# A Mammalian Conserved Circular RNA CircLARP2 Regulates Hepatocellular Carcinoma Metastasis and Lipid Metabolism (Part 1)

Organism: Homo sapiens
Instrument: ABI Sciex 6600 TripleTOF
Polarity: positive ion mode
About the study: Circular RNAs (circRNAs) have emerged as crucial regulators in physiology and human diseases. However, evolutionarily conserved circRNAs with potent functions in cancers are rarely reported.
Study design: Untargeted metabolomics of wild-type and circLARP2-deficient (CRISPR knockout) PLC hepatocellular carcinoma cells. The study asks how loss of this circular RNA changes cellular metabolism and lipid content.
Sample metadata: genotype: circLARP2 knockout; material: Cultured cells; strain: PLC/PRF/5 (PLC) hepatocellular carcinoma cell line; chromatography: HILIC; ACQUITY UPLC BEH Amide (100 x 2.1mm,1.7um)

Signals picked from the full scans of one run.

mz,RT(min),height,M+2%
610.182,10.64,6.2e6,-
1578.144,10.64,2.2e7,35
700.526,10.64,1.6e7,-
1596.193,10.64,1.0e7,-
757.622,10.66,7.0e6,-
1622.207,10.66,7.0e6,-
1577.154,10.66,3.5e6,-
522.354,10.66,2.9e6,-
818.568,10.67,1.1e7,-
1556.196,10.67,1.1e7,43
1492.164,10.67,6.3e6,-
712.526,10.67,6.2e6,-
601.518,10.68,8.2e6,-
742.537,10.69,1.6e7,21
1518.182,10.70,1.5e7,-
819.571,10.70,4.4e6,-
864.636,10.70,3.9e6,-
490.497,10.70,2.7e6,-
502.497,10.71,1.9e7,-
282.278,10.71,6.9e6,-
560.500,10.71,4.0e6,-
1564.156,10.71,3.4e6,-
784.581,10.72,6.0e6,-
1555.164,10.72,5.0e6,-
772.579,10.73,1.1e7,-
742.572,10.73,4.0e6,-
1525.137,10.73,3.3e6,-
738.541,10.75,2.0e7,17
1562.149,10.75,6.7e6,-
1493.169,10.75,4.9e6,-
730.537,10.75,4.6e6,-
494.565,10.75,3.7e6,-
627.533,10.76,1.4e7,-
701.529,10.76,7.9e6,-
1537.132,10.76,7.5e6,-
635.539,10.76,4.5e6,-
806.605,10.76,4.3e6,-
1504.162,10.76,2.9e6,-
1534.177,10.77,2.6e7,-
1604.197,10.77,1.5e7,57
